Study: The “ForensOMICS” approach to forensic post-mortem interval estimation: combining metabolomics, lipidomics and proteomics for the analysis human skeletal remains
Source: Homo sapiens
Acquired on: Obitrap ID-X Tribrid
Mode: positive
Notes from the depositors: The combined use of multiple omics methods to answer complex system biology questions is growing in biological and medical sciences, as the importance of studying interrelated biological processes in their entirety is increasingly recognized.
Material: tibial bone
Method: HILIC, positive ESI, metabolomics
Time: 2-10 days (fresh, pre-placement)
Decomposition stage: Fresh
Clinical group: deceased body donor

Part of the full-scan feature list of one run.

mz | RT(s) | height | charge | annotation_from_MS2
403.3775 | 100 | 4.0e5 | 1 |
494.4405 | 101 | 1.6e6 | 1 |
538.4663 | 101 | 1.4e6 | 1 |
582.4923 | 101 | 1.4e6 | - |
654.5499 | 101 | 1.0e6 | 1 |
698.5759 | 101 | 9.8e5 | 1 |
450.4145 | 101 | 8.9e5 | 1 |
742.6023 | 101 | 6.9e5 | 1 |
433.3880 | 101 | 6.8e5 | 1 |
361.2213 | 101 | 5.4e5 | 1 | Tributyl citrate, C18H32O7 [M+H]+
756.6179 | 101 | 5.1e5 | 1 |
627.5220 | 101 | 4.3e5 | - |
674.4601 | 101 | 3.7e5 | 1 |
173.4581 | 101 | 5.2e5 | - |
901.8015 | 102 | 1.3e6 | - |
626.5184 | 102 | 1.2e6 | - |
375.3465 | 102 | 9.0e5 | - |
714.5130 | 102 | 8.6e5 | 1 |
361.3304 | 102 | 5.9e5 | 1 |
583.4958 | 102 | 5.0e5 | 1 |
693.4527 | 102 | 3.8e5 | 1 |
700.4973 | 102 | 3.7e5 | 1 |
405.3568 | 102 | 3.7e5 | - |
338.3407 | 103 | 1.1e7 | 1 | C22H44NO+
543.3414 | 103 | 3.7e6 | 1 |
552.4818 | 103 | 2.4e6 | 1 |
675.6742 | 103 | 2.0e6 | 1 | C44H87N2O2+
480.4248 | 103 | 2.0e6 | 1 |
508.4557 | 103 | 1.9e6 | 1 |
436.3988 | 103 | 1.2e6 | 1 |
688.4970 | 103 | 1.1e6 | - |
464.4299 | 103 | 1.0e6 | 1 |
419.3725 | 103 | 8.5e5 | - |
670.5448 | 103 | 8.3e5 | 1 |
466.4091 | 103 | 7.1e5 | 1 |
510.4350 | 103 | 6.3e5 | 1 |
530.3461 | 103 | 6.3e5 | 1 |
392.3731 | 103 | 6.2e5 | 1 |
513.4115 | 103 | 5.8e5 | - |
420.4041 | 103 | 5.3e5 | 1 |
529.4062 | 103 | 5.3e5 | 1 |
441.3546 | 103 | 5.3e5 | 1 |
228.1950 | 103 | 5.2e5 | - |
714.5706 | 103 | 5.0e5 | 1 |
422.3833 | 103 | 5.0e5 | 1 |
554.4609 | 103 | 4.1e5 | 1 |
651.4712 | 103 | 8.5e5 | 1 |
211.1086 | 103 | 4.5e5 | - |
226.1794 | 103 | 3.7e5 | - |
485.2886 | 104 | 6.2e6 | 1 | C29H41O6+
502.3152 | 104 | 5.5e6 | 1 | C29H44NO6+
267.1710 | 104 | 1.8e6 | 1 |
354.3359 | 105 | 8.5e5 | 1 |
336.3250 | 105 | 8.3e5 | 1 |
126.0544 | 105 | 7.6e5 | - |
408.3677 | 105 | 4.9e5 | - |
669.4818 | 105 | 4.6e5 | 1 |
592.4324 | 105 | 4.1e5 | 2 |
596.5079 | 106 | 2.5e6 | 1 |
524.4506 | 106 | 2.0e6 | 1 |
394.3519 | 106 | 1.7e6 | 1 |
333.2989 | 106 | 1.2e6 | 1 |
350.3257 | 106 | 1.1e6 | 1 |
377.3256 | 106 | 9.6e5 | 1 |
319.2832 | 106 | 6.7e5 | 1 |
452.3937 | 106 | 5.3e5 | 1 |
336.3098 | 106 | 4.2e5 | - |
380.3366 | 106 | 8.0e5 | 1 |
614.4456 | 106 | 4.5e5 | 2 |
151.0959 | 106 | 3.8e5 | - |
496.4197 | 107 | 5.4e5 | 1 |
526.3933 | 107 | 3.9e5 | - |
728.5862 | 108 | 8.5e6 | 1 |
684.5600 | 108 | 6.1e6 | 1 |
656.5290 | 108 | 5.1e6 | 1 |
640.5340 | 108 | 4.1e6 | 1 |
612.5027 | 108 | 3.9e6 | 1 |
874.7823 | 108 | 3.8e6 | 1 |
482.4040 | 108 | 3.3e6 | - |
568.4766 | 108 | 2.7e6 | 1 |
438.3779 | 108 | 2.6e6 | 1 |
468.3884 | 108 | 1.8e6 | - |
848.7664 | 108 | 1.6e6 | 1 | TG 50:2, C53H98O6 [M+NH4]+
424.3626 | 108 | 1.5e6 | 1 |
540.4455 | 108 | 6.6e5 | 1 |
363.3097 | 108 | 5.9e5 | - |
291.2520 | 108 | 5.0e5 | - |
328.3199 | 108 | 4.9e5 | - |
307.2468 | 108 | 4.6e5 | - |
636.4585 | 108 | 4.1e5 | 2 |
822.7506 | 108 | 4.0e5 | 1 |
570.4193 | 108 | 3.9e5 | - |
876.7965 | 108 | 3.5e6 | 1 |
902.8126 | 108 | 2.7e6 | 1 | TG 54:3, C57H104O6 [M+NH4]+
900.7979 | 108 | 2.5e6 | - |
173.4596 | 108 | 9.0e5 | - |
488.3577 | 108 | 3.7e5 | 1 |
249.2052 | 109 | 7.7e5 | - |
860.6639 | 109 | 1.4e7 | 1 |
816.6382 | 109 | 1.4e7 | 1 |
772.6122 | 109 | 1.2e7 | 1 |
948.7165 | 109 | 1.1e7 | 1 |
744.5811 | 109 | 8.7e6 | 1 |
788.6070 | 109 | 8.5e6 | 1 |
832.6329 | 109 | 8.3e6 | 1 |
992.7426 | 109 | 8.0e6 | 1 |
876.6588 | 109 | 7.5e6 | 1 |
700.5550 | 109 | 7.1e6 | 1 |
526.4299 | 109 | 3.9e6 | 1 |
570.4559 | 109 | 3.9e6 | 1 |
614.4818 | 109 | 3.1e6 | 1 |
512.4142 | 109 | 2.7e6 | 1 |
556.4402 | 109 | 2.4e6 | 1 |
295.2258 | 109 | 2.3e6 | 1 | C18H31O3+
600.4665 | 109 | 2.0e6 | 1 |
277.2153 | 109 | 1.6e6 | 1 | C18H29O2+
644.4929 | 109 | 1.3e6 | 1 |
335.2185 | 109 | 1.1e6 | 1 | C18H32NaO4+
330.2629 | 109 | 1.1e6 | 1 | C18H36NO4+
288.2160 | 109 | 9.0e5 | 1 | C15H30NO4+
483.4074 | 109 | 8.8e5 | - |
584.4713 | 109 | 7.8e5 | - |
760.4606 | 109 | 7.6e5 | 1 |
628.4977 | 109 | 7.4e5 | 1 |
672.5240 | 109 | 6.9e5 | 1 |
804.4866 | 109 | 6.8e5 | 1 |
716.4350 | 109 | 6.4e5 | 1 |
672.4090 | 109 | 5.8e5 | - |
297.2414 | 109 | 5.7e5 | - |
658.4726 | 109 | 5.5e5 | - |
300.2888 | 109 | 5.0e5 | - | Palmitoylethanolamide, C18H37NO2 [M+H]+
666.4688 | 109 | 5.0e5 | - |
469.3913 | 109 | 4.9e5 | - |
724.5109 | 109 | 4.4e5 | 2 |
746.5242 | 109 | 4.2e5 | 2 |
702.4978 | 109 | 4.1e5 | 2 |
275.1996 | 109 | 4.1e5 | - | C18H27O2+
904.6900 | 110 | 1.4e7 | 1 |
920.6849 | 110 | 5.5e6 | 1 |
483.8771 | 110 | 4.2e6 | 2 |
395.3624 | 110 | 2.6e6 | 1 |
658.5081 | 110 | 1.8e6 | 1 |
702.5338 | 110 | 1.1e6 | 1 |
688.5183 | 110 | 7.7e5 | 1 |
453.4155 | 110 | 7.7e5 | 1 |
848.5122 | 110 | 7.1e5 | 1 |
309.2050 | 110 | 6.2e5 | 1 | C18H29O4+
342.2631 | 110 | 4.7e5 | - | C19H36NO4+
716.5497 | 110 | 4.1e5 | 1 |
892.5389 | 110 | 3.9e5 | - |
358.2402 | 110 | 3.7e5 | - |
474.8621 | 111 | 5.6e5 | 2 |
746.5596 | 111 | 4.7e5 | - |
637.4663 | 112 | 1.3e7 | 2 |
659.9811 | 112 | 8.6e6 | 2 |
293.2101 | 112 | 8.0e5 | - | C18H29O3+
126.0544 | 112 | 6.4e5 | - | C6H8NO2+
505.3885 | 113 | 1.5e7 | 2 |
681.4922 | 113 | 8.5e6 | 2 |
483.3754 | 113 | 7.8e6 | - |
624.4538 | 113 | 1.6e6 | - |
228.1950 | 113 | 1.5e6 | 1 |
344.2250 | 113 | 5.4e5 | - |
703.5054 | 114 | 6.7e6 | 2 |
725.5184 | 114 | 5.7e6 | 2 |
645.4638 | 114 | 4.8e6 | 2 |
469.3597 | 114 | 4.1e6 | 2 |
496.8752 | 114 | 8.4e5 | 2 |
518.8877 | 114 | 5.5e5 | 2 |
190.1253 | 114 | 4.4e5 | - | C9H20NOS+
330.2086 | 114 | 4.3e5 | - |
291.1945 | 114 | 3.9e5 | - | C18H27O3+
732.5448 | 114 | 3.7e5 | - |
527.4011 | 114 | 2.2e7 | 2 |
667.4768 | 114 | 4.6e6 | 2 |
437.3728 | 114 | 1.0e6 | - |
482.8596 | 114 | 4.6e5 | - |
690.9944 | 114 | 4.0e5 | - |
549.4141 | 115 | 2.7e7 | 2 |
491.3728 | 115 | 8.9e6 | 2 |
747.5316 | 115 | 5.0e6 | 2 |
689.4897 | 115 | 3.6e6 | - |
126.0544 | 115 | 6.3e5 | - | C6H8NO2+
540.9017 | 115 | 5.8e5 | 2 |
513.3855 | 116 | 1.6e7 | 2 |
668.4801 | 116 | 1.5e6 | - |
562.9135 | 116 | 6.1e5 | - |
504.8732 | 116 | 3.9e5 | - |
593.4400 | 116 | 6.5e7 | 2 |
571.4269 | 116 | 4.9e7 | 2 |
535.3985 | 116 | 2.6e7 | 2 |
769.5443 | 116 | 5.0e6 | 2 |
964.7112 | 116 | 4.7e6 | 1 |
791.5574 | 116 | 4.3e6 | 2 |
711.5028 | 116 | 4.2e6 | 2 |
733.5158 | 116 | 3.9e6 | 2 |
755.5287 | 116 | 3.3e6 | 2 |
689.9915 | 116 | 3.1e6 | 2 |
813.5704 | 116 | 2.9e6 | 2 |
835.5833 | 116 | 2.5e6 | 2 |
777.5416 | 116 | 2.4e6 | 2 |
548.3917 | 116 | 2.2e6 | 3 |
563.0668 | 116 | 1.8e6 | 3 |
857.5956 | 116 | 1.5e6 | 2 |
799.5546 | 116 | 1.3e6 | 2 |
533.7161 | 116 | 9.5e5 | 3 |
524.3724 | 116 | 5.3e5 | 3 |
626.1338 | 116 | 4.9e5 | - |
790.5858 | 116 | 4.6e5 | - |
499.3703 | 116 | 4.6e5 | 2 |
526.8861 | 116 | 4.4e5 | - |
834.6126 | 116 | 3.9e5 | - |
980.5911 | 116 | 3.9e5 | - |
557.4113 | 117 | 2.6e7 | 2 |
577.7420 | 117 | 1.1e6 | 3 |
311.2206 | 117 | 9.7e5 | - | C18H31O4+
584.9270 | 117 | 4.0e5 | - |
548.8979 | 117 | 3.7e5 | - |
553.7231 | 118 | 7.0e5 | 3 |
606.9392 | 118 | 6.6e5 | - |
539.0474 | 118 | 6.6e5 | 3 |
843.5803 | 118 | 4.2e5 | 1 |
521.3826 | 118 | 4.1e5 | 2 |
637.4661 | 118 | 5.5e7 | 2 |
615.4529 | 118 | 5.1e7 | 2 |
579.4243 | 118 | 2.7e7 | 2 |
592.4176 | 118 | 8.7e5 | 3 |
879.6094 | 118 | 8.4e5 | - |
309.2261 | 118 | 7.8e5 | - |
821.5673 | 118 | 7.0e5 | 2 |
607.0928 | 118 | 5.8e5 | - |
313.2363 | 118 | 5.3e5 | 1 | C18H33O4+
578.4116 | 118 | 5.1e5 | - |
622.1022 | 118 | 5.0e5 | 3 |
570.9120 | 118 | 4.1e5 | - |
601.4376 | 119 | 2.2e7 | 2 |
628.9529 | 119 | 6.6e5 | 2 |
568.3986 | 119 | 5.4e5 | 3 |
543.3960 | 119 | 5.0e5 | 2 |
659.4794 | 119 | 4.0e7 | 2 |
650.9662 | 120 | 7.5e5 | 1 |
126.0544 | 120 | 5.9e5 | - | C6H8NO2+
565.4090 | 120 | 4.9e5 | 2 |
623.4507 | 121 | 2.4e7 | 2 |
683.4985 | 121 | 1.3e6 | - |
251.1845 | 121 | 9.9e5 | - |
279.2309 | 121 | 9.8e5 | 1 | C18H31O2+
587.4223 | 121 | 6.5e5 | 2 |
672.9800 | 121 | 5.5e5 | 2 |
614.9390 | 121 | 4.1e5 | - |
636.9509 | 121 | 4.0e5 | - |
703.5057 | 122 | 7.3e7 | 2 |
681.4924 | 122 | 4.9e7 | 2 |
645.4640 | 122 | 3.7e7 | 2 |
609.4353 | 122 | 9.4e5 | 2 |
326.3771 | 122 | 8.6e5 | 1 |
694.9930 | 122 | 5.1e5 | 2 |
658.9655 | 122 | 4.1e5 | - |
725.5187 | 123 | 8.8e7 | 2 |
667.4772 | 123 | 5.3e7 | 2 |
631.4485 | 123 | 9.9e5 | 2 |
761.5455 | 123 | 5.9e5 | 2 |
739.5334 | 123 | 4.2e5 | 2 |
717.0052 | 123 | 6.1e5 | - |
739.0202 | 123 | 4.4e5 | - |
747.5319 | 124 | 8.6e7 | 2 |
689.4901 | 124 | 5.6e7 | 2 |
769.5445 | 124 | 5.3e7 | 2 |
711.5031 | 124 | 4.3e7 | 2 |
519.0412 | 124 | 2.4e6 | 3 |
653.4615 | 124 | 1.1e6 | 2 |
256.1899 | 124 | 5.0e5 | - | C14H26NO3+
513.3209 | 124 | 4.5e5 | - |
761.0320 | 125 | 4.0e5 | - |
528.0409 | 126 | 7.8e5 | 3 |
520.0438 | 126 | 5.4e5 | - |
513.3655 | 126 | 4.4e5 | - |
791.5574 | 126 | 2.5e7 | 2 |
733.5162 | 126 | 2.1e7 | 2 |
533.7164 | 126 | 1.2e7 | 3 |
226.1795 | 126 | 3.6e6 | 1 |
244.1899 | 126 | 1.1e6 | 1 | C13H26NO3+
510.0317 | 126 | 1.0e6 | - |
543.0508 | 126 | 6.0e5 | - |
675.4745 | 126 | 5.1e5 | 2 |
242.1743 | 126 | 4.3e5 | - | C13H24NO3+
755.5289 | 127 | 2.4e7 | 2 |
813.5705 | 127 | 2.1e7 | 2 |
548.3917 | 127 | 1.7e7 | 3 |
777.5417 | 127 | 1.5e7 | 2 |
835.5833 | 127 | 1.2e7 | 2 |
697.4869 | 127 | 6.9e5 | 2 |
290.1742 | 127 | 5.0e5 | - |
453.3678 | 127 | 5.0e5 | - | C26H49N2O4+
563.0667 | 127 | 1.3e7 | 3 |
524.3725 | 127 | 5.9e6 | 3 |
719.5001 | 127 | 6.0e5 | 2 |
837.0877 | 128 | 2.0e6 | - |
557.3906 | 128 | 6.7e5 | 3 |
837.5887 | 128 | 6.2e5 | - |
542.7153 | 128 | 5.0e5 | - |
518.6971 | 128 | 5.0e5 | - |
572.0669 | 128 | 4.3e5 | - |
539.0478 | 128 | 7.4e6 | 3 |
351.2141 | 128 | 6.7e5 | - |
741.5131 | 128 | 4.6e5 | 2 |
577.7420 | 129 | 1.5e7 | 3 |
857.5958 | 129 | 1.4e7 | 2 |
592.4175 | 129 | 1.4e7 | 3 |
879.6088 | 129 | 1.2e7 | 2 |
821.5675 | 129 | 1.2e7 | 2 |
799.5545 | 129 | 1.2e7 | 2 |
553.7232 | 129 | 1.0e7 | 3 |
568.3985 | 129 | 7.6e6 | 3 |
843.5807 | 129 | 7.2e6 | 2 |
836.5859 | 129 | 6.6e6 | - |
173.4598 | 129 | 1.4e6 | - |
331.2468 | 129 | 1.1e6 | 1 | C18H35O5+
212.1637 | 129 | 1.1e6 | - | C12H22NO2+
313.2363 | 129 | 1.1e6 | 1 |
319.2257 | 129 | 7.9e5 | - | C20H31O3+
377.2297 | 129 | 6.9e5 | - |
372.2740 | 129 | 6.8e5 | - |
309.2049 | 129 | 6.2e5 | - |
572.4016 | 129 | 6.1e5 | - |
586.7417 | 129 | 5.8e5 | - |
763.5268 | 129 | 4.3e5 | 2 |
301.2150 | 129 | 4.1e5 | - |
680.4727 | 129 | 3.9e5 | - |
533.3734 | 129 | 3.9e5 | - |
295.2258 | 130 | 1.1e6 | 1 | C18H31O3+
214.1430 | 130 | 6.1e5 | - | C11H20NO3+
683.4683 | 130 | 3.9e5 | 1 |
562.7242 | 130 | 3.9e5 | - |
155.1061 | 130 | 3.7e5 | - | C9H15O2+
326.3771 | 132 | 1.4e7 | 1 |
607.0931 | 132 | 1.0e7 | 3 |
621.7684 | 132 | 7.9e6 | 3 |
583.0739 | 132 | 7.6e6 | 3 |
901.6230 | 132 | 6.6e6 | 2 |
865.5942 | 132 | 5.2e6 | 2 |
923.6357 | 132 | 4.6e6 | 2 |
353.2293 | 132 | 2.5e6 | 1 |
348.2737 | 132 | 2.0e6 | 1 |
845.0847 | 132 | 1.2e6 | - |
393.2243 | 132 | 7.3e5 | - |
368.4247 | 132 | 5.4e5 | 1 |
209.1376 | 132 | 4.3e5 | - |
598.0839 | 133 | 4.1e6 | 1 |
888.1088 | 133 | 2.9e6 | 1 |
598.4182 | 133 | 2.2e6 | 1 |
332.3301 | 133 | 1.5e6 | 1 |
598.7525 | 133 | 9.1e5 | - |
298.3458 | 134 | 7.2e5 | 1 |
304.2988 | 134 | 3.5e6 | 1 |
597.7494 | 135 | 4.4e6 | - |
887.6069 | 135 | 3.8e6 | 1 |
242.2834 | 135 | 1.9e6 | 1 | C16H36N+
284.3302 | 135 | 7.1e5 | - |
946.1507 | 135 | 3.6e6 | 1 |
636.4439 | 136 | 5.5e6 | 3 |
256.2991 | 136 | 9.1e5 | 1 | C17H38N [M]+
651.1193 | 137 | 5.1e6 | 3 |
612.4247 | 137 | 4.6e6 | 3 |
945.6491 | 137 | 3.7e6 | 1 |
909.6200 | 137 | 3.2e6 | 2 |
967.6620 | 137 | 2.9e6 | 2 |
665.7947 | 137 | 2.7e6 | - |
240.1586 | 137 | 1.9e6 | 1 | C13H22NO3+
666.4635 | 137 | 1.8e6 | - |
931.6330 | 137 | 1.7e6 | 2 |
989.6750 | 137 | 1.5e6 | 2 |
432.2794 | 137 | 3.7e5 | - |
627.1000 | 138 | 2.6e6 | 3 |
114.0908 | 138 | 9.0e5 | - | C6H12NO+
134.0629 | 138 | 5.5e5 | - | C5H12NOS+
666.1291 | 139 | 2.7e6 | 1 |
258.2782 | 139 | 6.8e5 | 1 |
173.4586 | 139 | 5.1e5 | - |
641.7755 | 140 | 1.9e6 | 3 |
114.0908 | 140 | 1.5e6 | 1 | C6H12NO+
953.6464 | 140 | 1.0e6 | 2 |
666.7978 | 140 | 7.2e5 | - |
252.1585 | 140 | 3.7e5 | - | C14H22NO3+
680.4701 | 141 | 1.7e6 | 3 |
656.4510 | 142 | 1.4e6 | 3 |
695.1453 | 142 | 1.3e6 | 3 |
290.2469 | 142 | 6.7e5 | 1 | C19H32NO+
975.6594 | 142 | 6.3e5 | 2 |
230.2471 | 144 | 1.7e6 | 1 |
200.2367 | 144 | 1.1e6 | 1 |
709.8207 | 144 | 9.6e5 | 3 |
671.1265 | 144 | 8.4e5 | 3 |
214.2523 | 144 | 3.7e5 | - |
724.4963 | 145 | 6.7e5 | 3 |
700.4770 | 145 | 4.9e5 | 3 |
685.8015 | 146 | 9.2e5 | 3 |
126.0545 | 146 | 6.1e5 | - | C6H8NO2+
739.1715 | 146 | 5.1e5 | 3 |
173.4615 | 146 | 4.8e5 | - |
